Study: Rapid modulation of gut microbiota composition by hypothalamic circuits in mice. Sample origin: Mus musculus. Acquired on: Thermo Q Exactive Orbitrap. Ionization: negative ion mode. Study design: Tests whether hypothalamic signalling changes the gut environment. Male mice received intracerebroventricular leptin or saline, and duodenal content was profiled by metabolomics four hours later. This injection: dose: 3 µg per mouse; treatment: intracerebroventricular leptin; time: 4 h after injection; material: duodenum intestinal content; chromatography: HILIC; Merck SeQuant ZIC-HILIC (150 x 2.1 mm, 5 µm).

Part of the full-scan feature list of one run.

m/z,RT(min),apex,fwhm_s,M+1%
71.014,1.67,1.3e5,13,-
311.023,1.67,1.1e5,20,-
243.968,1.67,9.8e4,62,-
423.274,1.67,4.2e4,13,-
426.196,1.73,7.3e5,13,24
137.037,1.73,5.2e5,13,-
762.574,1.73,3.3e5,13,-
388.180,1.73,3.1e5,13,-
174.078,1.73,2.0e5,16,-
139.008,1.73,1.7e5,10,-
90.031,1.73,1.4e5,13,-
303.083,1.73,1.2e5,46,-
346.133,1.73,5.5e4,13,-
84.944,1.73,5.5e4,46,-
188.094,1.78,7.1e5,13,-
379.213,1.78,2.8e5,20,-
382.121,1.78,2.7e5,16,-
159.031,1.78,2.7e5,16,-
484.223,1.78,2.7e5,10,-
377.197,1.78,2.6e5,13,-
84.010,1.78,2.0e5,20,-
492.279,1.78,1.4e5,13,-
415.200,1.78,1.4e5,13,-
75.009,1.78,1.2e5,26,-
465.322,1.78,1.0e5,16,-
273.037,1.83,7.4e5,20,-
111.010,1.83,3.5e5,26,-
275.035,1.83,3.1e5,20,-
89.048,1.83,1.3e5,26,-
274.039,1.89,6.9e5,10,14
269.024,1.89,6.2e5,10,-
482.294,1.89,6.0e5,13,-
389.091,1.89,5.5e5,10,-
416.211,1.89,4.5e5,16,36
629.334,1.89,4.4e5,13,-
413.182,1.89,4.3e5,13,-
527.267,1.89,4.1e5,13,27
418.227,1.89,3.4e5,13,-
279.056,1.89,3.3e5,10,-
371.194,1.89,2.8e5,10,-
259.022,1.89,2.4e5,10,-
317.033,1.89,2.2e5,13,-
480.280,1.89,2.2e5,13,-
374.164,1.89,2.0e5,16,-
238.067,1.89,1.4e5,16,-
639.412,1.89,1.3e5,13,-
127.041,1.89,1.1e5,13,-
171.031,1.89,8.3e4,33,-
414.197,1.89,8.1e4,20,-
354.138,1.89,7.7e4,20,-
411.203,1.89,5.8e4,20,-
360.149,1.94,4.2e5,16,-
180.880,1.94,4.2e5,16,-
350.107,1.94,4.1e5,13,-
251.059,1.94,3.7e5,13,-
362.164,1.94,1.7e5,16,-
885.553,1.94,9.5e4,33,-
385.187,2.00,5.1e5,16,-
367.087,2.00,3.6e5,23,-
90.981,2.00,1.4e5,59,-
378.160,2.00,6.4e4,26,-
124.989,2.05,7.3e5,13,-
83.014,2.05,4.4e5,13,-
127.005,2.05,4.0e5,13,-
60.254,2.05,3.8e5,10,-
291.036,2.05,3.7e5,16,-
182.998,2.05,2.7e5,79,-
157.015,2.05,2.7e5,13,-
143.036,2.05,2.2e5,20,-
247.076,2.05,2.0e5,16,-
427.256,2.05,1.1e5,16,-
249.025,2.11,8.0e5,16,-
300.953,2.11,3.3e5,10,-
74.025,2.11,2.2e5,10,-
525.252,2.11,1.9e5,16,-
366.940,2.11,1.7e5,13,-
229.005,2.11,1.7e5,52,-
258.025,2.11,1.6e5,13,-
61.986,2.11,1.5e5,13,-
385.081,2.11,1.4e5,10,-
383.171,2.11,1.4e5,23,-
259.005,2.11,8.4e4,23,-
223.046,2.11,5.1e4,29,-
631.350,2.16,3.8e5,26,30
155.875,2.16,2.3e5,36,-
157.873,2.16,1.5e5,23,-
90.981,2.16,1.3e5,108,-
862.667,2.16,1.2e5,13,-
272.125,2.22,5.1e5,10,-
841.507,2.22,3.1e5,13,-
268.997,2.22,1.9e5,10,-
464.302,2.22,1.6e5,13,-
843.520,2.22,1.1e5,13,-
181.052,2.27,7.3e5,13,-
258.008,2.27,4.7e5,13,-
279.995,2.27,3.2e5,13,-
349.003,2.27,2.6e5,13,-
366.144,2.27,2.3e5,13,-
442.191,2.27,1.5e5,13,-
491.228,2.27,1.3e5,13,-
